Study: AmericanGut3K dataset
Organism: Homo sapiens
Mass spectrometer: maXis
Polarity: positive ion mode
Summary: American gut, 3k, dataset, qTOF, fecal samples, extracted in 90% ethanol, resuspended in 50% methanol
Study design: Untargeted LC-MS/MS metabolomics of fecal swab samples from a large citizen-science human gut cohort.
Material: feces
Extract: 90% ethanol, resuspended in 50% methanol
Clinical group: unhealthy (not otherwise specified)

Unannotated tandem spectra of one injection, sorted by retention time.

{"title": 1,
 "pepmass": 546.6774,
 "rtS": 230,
 "peakList": [[544.288, 11], [428.274, 15], [406.212, 11], [388.258, 8], [305.873, 12], [300.194, 9], [283.173, 8], [276.150, 12], [274.181, 11], [271.170, 9], [265.162, 19], [252.164, 10], [232.131, 16], [227.118, 8], [221.138, 40], [210.119, 10], [199.125, 15], [188.102, 10], [178.120, 17], [177.115, 75], [146.095, 8], [134.090, 12], [133.085, 86], [124.081, 20], [102.068, 28], [89.059, 100], [87.045, 30], [80.054, 12]]}

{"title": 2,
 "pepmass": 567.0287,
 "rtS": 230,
 "peakList": [[565.357, 23], [565.307, 15], [564.371, 12], [564.317, 21], [562.347, 12], [562.014, 14], [561.694, 17], [561.349, 17], [479.247, 12], [412.316, 14], [386.219, 13], [300.190, 16], [265.165, 17], [243.151, 18], [221.139, 53], [199.129, 26], [180.103, 14], [177.113, 84], [175.099, 21], [168.111, 12], [155.098, 14], [146.094, 19], [133.085, 100], [133.059, 11], [124.081, 33], [102.068, 47], [90.063, 11], [89.060, 71]]}

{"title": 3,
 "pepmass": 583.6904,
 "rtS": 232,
 "peakList": [[578.351, 9], [578.025, 12], [577.679, 18], [576.698, 9], [576.376, 16], [576.043, 10], [570.695, 21], [463.210, 9], [276.156, 14], [254.144, 17], [243.151, 34], [221.140, 35], [215.127, 45], [199.101, 8], [188.105, 19], [177.113, 74], [166.097, 14], [146.094, 14], [134.091, 11], [133.087, 52], [131.070, 13], [124.081, 16], [122.060, 9], [117.090, 12], [109.105, 8], [89.061, 100], [87.046, 14], [80.056, 14]]}

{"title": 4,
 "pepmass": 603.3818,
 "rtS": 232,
 "peakList": [[603.378, 31], [601.337, 7], [601.280, 7], [600.022, 7], [586.349, 10], [585.343, 16], [569.328, 7], [568.340, 12], [567.336, 22], [480.314, 7], [443.541, 6], [406.230, 5], [303.178, 28], [300.154, 6], [265.170, 8], [259.153, 16], [221.137, 7], [219.119, 7], [216.133, 11], [215.127, 100], [196.143, 5], [185.101, 5], [180.104, 11], [177.121, 8], [153.092, 6], [134.091, 5], [133.085, 19], [89.057, 15]]}

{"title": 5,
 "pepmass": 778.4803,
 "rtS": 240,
 "peakList": [[778.484, 100], [776.289, 5], [775.396, 10], [774.420, 7], [761.463, 7], [745.451, 6], [743.444, 5], [641.274, 5], [625.827, 5], [552.324, 5], [552.217, 7], [494.315, 6], [459.183, 6], [417.755, 5], [375.159, 6], [353.233, 5], [347.204, 7], [344.213, 7], [344.174, 7], [311.213, 6], [303.178, 14], [259.154, 15], [251.146, 6], [241.146, 9], [215.129, 41], [148.126, 6], [133.083, 6], [101.101, 8]]}

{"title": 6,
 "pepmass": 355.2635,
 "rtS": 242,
 "peakList": [[355.259, 100], [328.102, 7], [298.164, 7], [293.183, 8], [275.207, 11], [247.169, 17], [241.193, 10], [215.184, 8], [213.168, 11], [211.108, 7], [207.119, 9], [199.150, 9], [175.148, 13], [173.130, 8], [170.086, 8], [159.117, 10], [157.100, 9], [149.131, 9], [147.115, 9], [145.099, 13], [135.117, 12], [132.094, 7], [107.086, 8], [106.032, 7], [95.084, 12], [91.058, 8], [86.089, 7], [81.068, 11]]}

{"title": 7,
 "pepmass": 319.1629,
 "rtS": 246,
 "peakList": [[319.165, 100], [311.134, 7], [302.132, 7], [299.080, 11], [298.083, 8], [296.157, 9], [295.176, 7], [285.218, 8], [260.124, 9], [259.116, 18], [258.109, 80], [247.152, 10], [242.094, 13], [226.086, 34], [223.171, 12], [210.972, 7], [200.068, 55], [199.185, 7], [198.051, 18], [188.978, 8], [180.062, 11], [160.055, 7], [159.082, 8], [157.095, 13], [130.064, 7], [99.077, 9], [87.078, 24], [84.084, 12]]}

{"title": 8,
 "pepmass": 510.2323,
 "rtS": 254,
 "peakList": [[510.240, 94], [508.268, 15], [502.730, 14], [500.230, 14], [449.197, 41], [448.693, 70], [448.197, 92], [448.117, 12], [447.691, 100], [447.187, 76], [446.687, 86], [438.706, 15], [424.868, 12], [418.688, 23], [415.138, 15], [411.682, 16], [386.158, 36], [385.146, 26], [384.182, 15], [384.144, 54], [357.264, 15], [313.138, 17], [280.125, 20], [157.192, 12], [150.038, 69], [134.104, 14], [126.093, 13], [91.056, 14]]}

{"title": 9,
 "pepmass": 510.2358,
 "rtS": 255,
 "peakList": [[510.236, 51], [508.360, 12], [501.244, 9], [449.688, 12], [449.186, 15], [448.688, 43], [448.191, 42], [447.691, 100], [447.186, 42], [446.682, 52], [445.666, 10], [386.143, 9], [385.143, 21], [384.141, 33], [375.151, 9], [369.178, 7], [368.172, 9], [348.155, 8], [341.149, 8], [289.156, 8], [250.109, 8], [150.035, 40], [133.087, 8], [131.084, 8], [126.093, 13], [123.028, 14], [89.062, 8], [83.086, 11]]}

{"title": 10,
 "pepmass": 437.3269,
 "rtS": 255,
 "peakList": [[437.331, 82], [419.317, 51], [417.305, 10], [402.311, 21], [401.305, 100], [400.294, 9], [399.287, 22], [384.299, 23], [383.295, 73], [381.271, 14], [366.291, 16], [365.284, 68], [363.268, 10], [348.284, 14], [347.274, 18], [323.263, 9], [297.225, 9], [269.193, 9], [257.190, 11], [251.179, 9], [241.195, 13], [239.180, 13], [231.175, 13], [227.193, 10], [213.164, 17], [197.134, 9], [113.095, 12], [95.085, 18]]}

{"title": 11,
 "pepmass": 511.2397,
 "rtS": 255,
 "peakList": [[511.242, 100], [509.725, 13], [509.285, 10], [509.230, 27], [502.234, 9], [449.191, 17], [448.695, 50], [448.206, 43], [447.693, 62], [447.185, 40], [446.686, 69], [428.149, 16], [418.684, 10], [407.242, 8], [386.147, 8], [385.147, 19], [384.144, 29], [356.155, 9], [355.148, 15], [344.182, 8], [339.175, 8], [283.141, 8], [166.087, 10], [150.039, 24], [143.106, 10], [126.092, 21], [124.073, 8], [123.026, 9]]}

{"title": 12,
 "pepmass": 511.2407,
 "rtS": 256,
 "peakList": [[511.243, 100], [509.717, 6], [509.231, 10], [503.239, 7], [502.236, 9], [449.691, 7], [449.196, 14], [448.695, 30], [448.196, 22], [447.691, 62], [447.189, 24], [446.687, 32], [438.699, 8], [429.153, 6], [385.654, 15], [385.152, 15], [384.141, 23], [369.186, 8], [356.154, 8], [350.147, 7], [344.173, 10], [166.087, 10], [150.090, 6], [150.037, 32], [143.108, 18], [126.090, 16], [123.024, 8], [83.085, 10]]}

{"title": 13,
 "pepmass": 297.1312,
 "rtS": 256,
 "peakList": [[297.133, 100], [295.182, 7], [292.148, 7], [290.143, 6], [289.150, 5], [285.130, 7], [279.232, 7], [277.147, 7], [268.149, 7], [265.124, 5], [252.947, 5], [244.169, 8], [237.083, 5], [226.137, 10], [214.123, 7], [194.034, 5], [187.148, 6], [180.063, 8], [175.074, 6], [160.119, 8], [155.103, 5], [143.116, 7], [141.125, 7], [106.065, 5], [99.081, 7], [95.087, 6], [87.045, 8], [81.072, 8]]}

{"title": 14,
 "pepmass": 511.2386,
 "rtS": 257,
 "peakList": [[511.241, 100], [509.735, 6], [509.234, 7], [502.747, 7], [502.238, 9], [449.701, 6], [449.195, 13], [448.693, 42], [448.190, 42], [447.691, 75], [447.186, 18], [446.685, 46], [428.152, 6], [385.142, 20], [384.146, 23], [381.181, 6], [379.134, 9], [356.136, 6], [355.137, 7], [348.136, 7], [283.146, 9], [244.112, 9], [221.137, 6], [200.119, 8], [150.037, 31], [143.105, 16], [126.092, 12], [83.084, 7]]}

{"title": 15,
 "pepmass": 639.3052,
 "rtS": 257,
 "peakList": [[639.297, 100], [637.352, 19], [637.273, 20], [604.288, 13], [569.875, 13], [516.262, 16], [516.230, 29], [431.175, 25], [430.165, 18], [429.164, 48], [413.169, 18], [406.100, 11], [350.729, 12], [346.180, 15], [329.157, 19], [328.147, 30], [303.164, 12], [302.153, 16], [301.153, 46], [270.131, 13], [180.099, 24], [177.115, 28], [160.077, 16], [158.163, 11], [155.104, 14], [133.086, 39], [126.022, 12], [89.061, 26]]}

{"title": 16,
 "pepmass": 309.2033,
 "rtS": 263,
 "peakList": [[309.206, 100], [307.249, 18], [307.188, 10], [307.126, 7], [297.004, 5], [293.141, 5], [291.159, 5], [288.098, 8], [283.139, 6], [265.096, 4], [261.231, 9], [247.142, 6], [233.184, 7], [229.132, 6], [227.181, 7], [226.222, 6], [222.171, 10], [217.079, 11], [208.110, 7], [202.076, 6], [192.093, 4], [147.083, 4], [146.058, 6], [129.066, 4], [128.064, 7]]}

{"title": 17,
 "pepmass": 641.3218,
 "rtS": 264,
 "peakList": [[641.316, 79], [639.415, 20], [639.299, 23], [582.285, 11], [537.240, 12], [518.226, 15], [517.237, 34], [516.231, 100], [497.103, 12], [431.172, 16], [429.168, 20], [383.160, 13], [381.192, 14], [371.166, 28], [356.209, 11], [301.157, 40], [295.183, 11], [287.145, 13], [286.140, 13], [257.133, 12], [246.152, 13], [241.137, 13], [181.101, 14], [177.114, 20], [143.113, 13], [133.089, 18], [107.083, 12], [89.063, 11]]}

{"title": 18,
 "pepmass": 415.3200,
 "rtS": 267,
 "peakList": [[413.298, 72], [397.733, 53], [397.302, 98], [397.268, 76], [395.291, 50], [379.299, 100], [377.281, 77], [369.170, 39], [357.244, 39], [339.167, 36], [321.260, 47], [315.232, 46], [295.746, 38], [285.236, 41], [269.194, 54], [255.209, 39], [251.183, 55], [235.144, 42], [232.148, 37], [229.163, 41], [215.145, 42], [176.150, 36], [175.149, 37], [169.102, 50], [159.076, 39], [157.101, 46], [149.130, 48], [145.100, 50]]}

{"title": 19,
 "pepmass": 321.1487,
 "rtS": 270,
 "peakList": [[321.145, 100], [319.249, 10], [297.066, 10], [290.105, 7], [275.073, 7], [267.121, 5], [264.119, 9], [255.154, 6], [254.124, 9], [251.187, 10], [235.129, 8], [175.094, 9], [161.136, 5], [155.144, 7], [153.133, 9], [153.042, 11], [149.085, 8], [137.060, 9], [123.080, 8], [113.094, 8], [81.071, 8]]}

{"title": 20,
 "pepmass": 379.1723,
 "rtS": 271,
 "peakList": [[379.175, 100], [377.226, 12], [376.960, 8], [374.160, 12], [361.280, 13], [346.366, 9], [343.220, 11], [328.034, 8], [317.181, 10], [308.088, 12], [303.215, 8], [297.166, 9], [285.129, 8], [245.192, 9], [243.132, 8], [237.008, 8], [194.118, 9], [168.156, 9], [150.041, 12], [147.119, 13], [144.126, 9], [133.098, 8], [129.070, 11], [125.097, 8], [121.099, 22], [117.079, 10], [99.990, 7], [81.070, 7]]}

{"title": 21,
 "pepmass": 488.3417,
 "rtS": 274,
 "peakList": [[485.281, 29], [472.350, 28], [470.313, 13], [469.234, 13], [463.230, 18], [433.285, 17], [430.330, 100], [429.326, 25], [428.312, 84], [425.435, 13], [412.325, 26], [410.308, 28], [382.283, 18], [381.277, 29], [273.223, 52], [255.213, 35], [255.138, 18], [235.167, 16], [166.087, 12], [165.092, 27], [164.100, 13], [161.136, 26], [159.115, 16], [145.105, 18], [139.103, 13], [128.067, 13], [121.080, 16], [112.996, 12]]}

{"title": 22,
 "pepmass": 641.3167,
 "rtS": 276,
 "peakList": [[641.318, 59], [639.297, 45], [637.293, 9], [631.701, 7], [568.725, 8], [518.237, 8], [517.239, 21], [516.234, 100], [516.129, 7], [452.220, 7], [431.180, 16], [429.166, 43], [411.155, 11], [401.166, 7], [394.981, 7], [383.166, 8], [331.855, 8], [328.139, 7], [303.140, 16], [302.155, 8], [301.155, 60], [240.145, 8], [209.112, 7], [194.121, 7], [188.096, 7], [156.079, 7], [133.088, 8], [89.060, 10]]}

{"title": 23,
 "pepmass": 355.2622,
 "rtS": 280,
 "peakList": [[355.266, 100], [321.232, 9], [254.199, 11], [241.194, 12], [239.182, 7], [237.146, 7], [227.140, 13], [225.168, 9], [219.129, 8], [214.166, 8], [213.166, 8], [211.151, 10], [197.102, 7], [193.124, 12], [193.092, 7], [173.128, 10], [169.098, 9], [161.133, 7], [157.101, 11], [149.133, 16], [147.121, 10], [135.114, 10], [129.077, 9], [124.040, 8], [119.086, 19], [95.084, 9], [83.053, 8], [77.006, 7]]}

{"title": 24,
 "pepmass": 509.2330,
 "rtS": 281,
 "peakList": [[507.280, 13], [502.237, 10], [449.193, 19], [448.695, 47], [448.194, 40], [447.694, 100], [447.188, 35], [446.683, 50], [446.184, 6], [445.680, 8], [428.147, 6], [409.197, 7], [395.181, 6], [385.145, 24], [384.144, 27], [377.154, 7], [376.137, 7], [356.143, 6], [349.132, 8], [348.139, 8], [344.175, 8], [343.164, 12], [219.092, 7], [194.037, 6], [166.089, 12], [150.037, 38], [126.090, 26], [83.086, 12]]}

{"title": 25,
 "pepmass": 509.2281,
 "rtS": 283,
 "peakList": [[509.234, 28], [502.746, 9], [502.228, 13], [501.726, 14], [461.225, 8], [449.196, 16], [448.696, 60], [448.196, 37], [447.694, 100], [447.185, 28], [446.679, 48], [445.675, 15], [428.141, 17], [386.153, 11], [385.150, 46], [384.652, 14], [384.139, 25], [376.146, 13], [357.147, 8], [356.147, 8], [355.143, 15], [237.136, 9], [219.095, 9], [193.080, 8], [166.086, 13], [150.092, 8], [150.037, 49], [126.092, 33]]}

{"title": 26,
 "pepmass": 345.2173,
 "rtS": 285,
 "peakList": [[345.216, 100], [343.210, 5], [335.105, 5], [319.734, 6], [303.126, 5], [286.199, 9], [285.198, 59], [284.203, 17], [283.193, 5], [258.160, 6], [238.161, 5], [219.077, 10], [216.064, 8], [206.072, 7], [199.089, 8], [187.087, 10], [187.052, 5], [185.077, 12], [184.075, 24], [175.085, 9], [167.076, 5], [161.071, 6], [155.065, 5], [149.133, 5], [147.060, 11], [146.063, 23], [134.056, 5], [117.063, 8]]}

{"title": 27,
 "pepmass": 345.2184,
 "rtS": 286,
 "peakList": [[345.217, 100], [327.202, 4], [287.210, 6], [286.198, 6], [285.198, 41], [284.200, 26], [282.189, 4], [238.100, 4], [219.078, 16], [216.067, 5], [207.078, 6], [206.068, 14], [201.066, 6], [199.080, 4], [188.852, 4], [185.074, 8], [184.076, 16], [175.087, 4], [172.040, 6], [170.054, 7], [162.057, 7], [162.028, 4], [161.072, 4], [157.181, 5], [156.082, 6], [149.061, 4], [148.058, 4], [146.059, 19]]}

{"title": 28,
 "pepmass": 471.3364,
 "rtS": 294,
 "peakList": [[469.200, 4], [454.309, 4], [453.307, 19], [172.143, 13], [171.138, 100], [133.086, 5], [89.060, 3]]}

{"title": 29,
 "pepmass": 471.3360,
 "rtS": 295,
 "peakList": [[471.334, 4], [454.307, 7], [453.306, 18], [172.142, 8], [171.138, 100], [133.086, 3]]}

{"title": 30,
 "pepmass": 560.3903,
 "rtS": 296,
 "peakList": [[560.389, 3], [558.385, 44], [542.363, 5], [541.358, 20], [172.142, 11], [171.138, 100], [133.085, 5], [89.060, 4]]}

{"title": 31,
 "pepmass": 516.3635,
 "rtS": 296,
 "peakList": [[514.359, 20], [498.336, 5], [497.333, 19], [172.142, 11], [171.138, 100], [133.085, 5], [89.060, 4]]}

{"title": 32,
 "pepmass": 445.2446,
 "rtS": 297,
 "peakList": [[445.240, 100], [443.679, 5], [443.334, 13], [438.762, 4], [436.728, 4], [430.314, 8], [429.661, 4], [429.299, 23], [427.146, 4], [414.161, 4], [411.289, 13], [409.310, 4], [408.244, 4], [398.181, 4], [388.251, 8], [375.266, 4], [285.182, 5], [271.974, 5], [271.200, 4], [258.127, 4], [252.116, 3], [232.143, 6], [207.121, 5], [195.150, 5], [193.111, 4], [191.019, 4], [157.123, 4], [143.990, 5]]}

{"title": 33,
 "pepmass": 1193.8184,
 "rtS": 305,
 "peakList": [[805.551, 4], [804.547, 15], [803.544, 31], [431.276, 3], [415.275, 4], [414.270, 25], [413.267, 100], [411.250, 3]]}

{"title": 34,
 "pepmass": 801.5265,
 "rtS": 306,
 "peakList": [[801.525, 6], [799.512, 5], [604.390, 3], [414.270, 10], [413.266, 42], [412.255, 27], [411.251, 100], [408.310, 5], [392.289, 5], [391.285, 11], [373.274, 6], [355.264, 4], [309.258, 3]]}

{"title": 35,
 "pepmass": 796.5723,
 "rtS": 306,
 "peakList": [[604.390, 4], [603.382, 4], [445.226, 4], [426.255, 3], [413.267, 15], [412.255, 19], [411.251, 100], [408.310, 9], [407.299, 15], [406.295, 54], [392.288, 6], [391.284, 22], [390.271, 7], [389.269, 34], [374.277, 3], [373.273, 14], [372.262, 15], [371.259, 53], [355.264, 8], [353.248, 8], [326.257, 5], [325.253, 21], [309.258, 8]]}

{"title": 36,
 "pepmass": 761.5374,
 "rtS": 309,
 "peakList": [[743.384, 6], [725.411, 5], [625.328, 5], [463.237, 6], [446.235, 8], [445.234, 19], [391.282, 6], [390.273, 24], [389.269, 77], [374.239, 5], [373.273, 31], [372.261, 40], [371.258, 100], [355.268, 21], [354.254, 6], [353.247, 14], [335.237, 8], [326.255, 5], [325.253, 30], [307.242, 6], [265.195, 7], [253.192, 6], [227.142, 7], [213.163, 7], [169.105, 5], [147.121, 6], [133.101, 5], [119.088, 5]]}

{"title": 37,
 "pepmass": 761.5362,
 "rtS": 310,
 "peakList": [[665.456, 4], [446.226, 5], [445.226, 5], [407.285, 5], [391.289, 4], [390.272, 12], [389.268, 100], [389.201, 4], [374.279, 8], [373.274, 31], [372.262, 24], [371.259, 61], [356.265, 8], [355.260, 10], [353.247, 11], [345.839, 4], [337.252, 4], [335.240, 5], [325.255, 30], [311.142, 4], [261.165, 4], [229.157, 4], [227.177, 6], [183.115, 4], [173.132, 4], [165.130, 5], [147.118, 5], [145.102, 6]]}

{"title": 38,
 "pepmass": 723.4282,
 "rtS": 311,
 "peakList": [[699.169, 4], [608.780, 3], [537.324, 4], [509.728, 3], [445.227, 4], [437.194, 5], [414.269, 4], [413.269, 27], [412.254, 19], [411.251, 100], [408.311, 8], [391.279, 6], [374.272, 14], [373.271, 14], [372.262, 4], [355.272, 7], [338.236, 5], [337.237, 26], [335.205, 5], [331.153, 3], [330.205, 3], [285.189, 6], [227.179, 6], [213.162, 4], [173.134, 4], [147.113, 4], [130.048, 7], [87.047, 4]]}

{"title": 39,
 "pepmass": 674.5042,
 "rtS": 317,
 "peakList": [[674.510, 100], [672.416, 10], [671.345, 9], [659.526, 6], [657.476, 21], [647.349, 6], [579.418, 7], [574.833, 6], [531.846, 7], [425.312, 9], [359.229, 6], [358.283, 10], [357.285, 17], [349.264, 6], [337.209, 6], [323.261, 8], [239.150, 6], [233.170, 10], [208.111, 11], [181.047, 6], [176.134, 8], [175.135, 20], [173.091, 6], [172.175, 6], [167.878, 8], [131.084, 7], [124.085, 6], [117.088, 21]]}

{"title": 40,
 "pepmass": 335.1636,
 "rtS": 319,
 "peakList": [[335.161, 100], [333.088, 11], [319.241, 7], [317.676, 8], [315.237, 8], [309.076, 8], [297.100, 7], [265.310, 5], [264.239, 8], [264.180, 8], [262.230, 7], [242.246, 7], [240.193, 7], [232.094, 12], [231.121, 6], [211.043, 9], [197.148, 9], [181.128, 7], [177.127, 9], [167.076, 11], [163.084, 8], [151.108, 6], [137.042, 8], [109.103, 17], [107.077, 13], [95.087, 7]]}

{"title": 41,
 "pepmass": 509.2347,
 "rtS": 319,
 "peakList": [[509.232, 100], [507.334, 15], [506.720, 9], [449.263, 11], [447.661, 16], [446.177, 9], [445.680, 19], [443.692, 9], [431.141, 8], [429.163, 14], [408.174, 8], [389.197, 12], [386.194, 9], [375.189, 9], [329.118, 11], [255.219, 9], [251.199, 9], [248.127, 9], [247.163, 13], [231.152, 12], [207.173, 9], [205.123, 16], [201.128, 12], [196.034, 9], [185.071, 9], [133.104, 15], [123.047, 8], [123.013, 11]]}

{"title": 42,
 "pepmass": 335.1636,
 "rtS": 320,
 "peakList": [[335.163, 100], [333.203, 28], [329.937, 6], [319.266, 7], [305.993, 7], [298.243, 7], [298.184, 5], [280.229, 5], [274.009, 7], [253.115, 7], [241.139, 8], [222.220, 7], [203.135, 8], [203.106, 6], [198.159, 7], [189.068, 7], [177.113, 7], [165.125, 6], [162.107, 5], [152.110, 7], [146.026, 7], [141.125, 6], [138.952, 5], [136.015, 5], [133.099, 9], [128.062, 10], [123.113, 7], [121.103, 5]]}

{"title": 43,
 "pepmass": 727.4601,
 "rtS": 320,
 "peakList": [[725.330, 4], [434.293, 7], [433.291, 21], [417.285, 4], [416.284, 25], [415.283, 100], [411.338, 3], [410.333, 4], [358.285, 8], [357.280, 8], [335.217, 8], [335.159, 4], [323.250, 3], [297.249, 3], [133.086, 4], [117.067, 4], [89.058, 3]]}

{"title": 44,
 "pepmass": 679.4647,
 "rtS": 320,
 "peakList": [[679.460, 100], [677.926, 5], [677.417, 10], [676.357, 5], [672.706, 4], [667.414, 4], [663.427, 8], [643.430, 5], [530.101, 4], [516.369, 5], [481.254, 5], [444.211, 8], [430.294, 5], [429.257, 5], [416.154, 6], [414.221, 5], [371.171, 5], [351.157, 7], [336.161, 6], [335.160, 14], [297.181, 6], [273.261, 4], [271.220, 5], [212.115, 7], [176.115, 4], [117.091, 5], [87.045, 6], [81.074, 6]]}

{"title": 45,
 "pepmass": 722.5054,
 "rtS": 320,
 "peakList": [[720.442, 4], [665.304, 5], [623.429, 3], [603.279, 4], [581.861, 3], [463.279, 5], [434.283, 5], [433.296, 9], [415.284, 26], [413.281, 4], [412.335, 4], [411.331, 14], [410.327, 38], [393.309, 4], [377.297, 3], [376.295, 5], [375.286, 7], [359.292, 6], [358.284, 40], [357.279, 100], [335.215, 6], [247.170, 7], [243.207, 5], [167.108, 3], [163.149, 7], [161.132, 3], [149.134, 4], [131.087, 3]]}

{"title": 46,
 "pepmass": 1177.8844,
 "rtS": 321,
 "peakList": [[787.598, 7], [786.596, 25], [785.593, 46], [375.291, 13], [358.283, 26], [357.279, 100], [339.269, 5]]}

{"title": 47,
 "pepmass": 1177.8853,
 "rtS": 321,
 "peakList": [[787.601, 6], [786.596, 23], [785.592, 46], [784.583, 6], [783.578, 10], [376.294, 4], [375.289, 13], [373.274, 4], [359.286, 4], [358.282, 26], [357.279, 100], [355.264, 3], [339.269, 6]]}

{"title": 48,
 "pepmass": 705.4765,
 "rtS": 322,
 "peakList": [[375.286, 8], [374.277, 10], [373.274, 39], [359.289, 4], [358.281, 24], [357.278, 100], [356.265, 13], [355.262, 38], [339.267, 5], [338.255, 5], [337.253, 16], [247.169, 3], [207.142, 4], [175.149, 3], [161.132, 5], [147.116, 4]]}

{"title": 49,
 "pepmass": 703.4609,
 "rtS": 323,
 "peakList": [[375.284, 4], [374.279, 26], [373.273, 95], [358.282, 9], [357.279, 42], [356.265, 18], [355.264, 100], [339.267, 4], [338.258, 12], [337.252, 29], [319.242, 3], [261.184, 4], [259.172, 3], [247.170, 5], [229.160, 3], [225.167, 5], [215.177, 7], [213.164, 9], [199.149, 5], [173.132, 3], [159.117, 5], [133.100, 4], [119.085, 3]]}

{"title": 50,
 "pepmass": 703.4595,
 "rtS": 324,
 "peakList": [[375.282, 6], [374.278, 31], [373.274, 86], [358.282, 9], [357.278, 40], [356.267, 29], [355.263, 100], [338.255, 8], [337.252, 33], [247.171, 3], [243.174, 4], [225.163, 5], [213.166, 4], [199.147, 6], [161.134, 3], [147.119, 5]]}

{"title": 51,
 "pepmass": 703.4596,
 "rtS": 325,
 "peakList": [[413.268, 4], [375.282, 4], [374.280, 25], [373.275, 96], [358.279, 10], [357.278, 49], [357.148, 4], [356.267, 33], [355.263, 100], [338.264, 6], [337.252, 30], [319.245, 8], [285.221, 5], [247.170, 6], [229.154, 5], [227.179, 4], [225.167, 4], [221.153, 3], [213.163, 14], [211.149, 5], [199.151, 5], [135.118, 4], [133.099, 4]]}
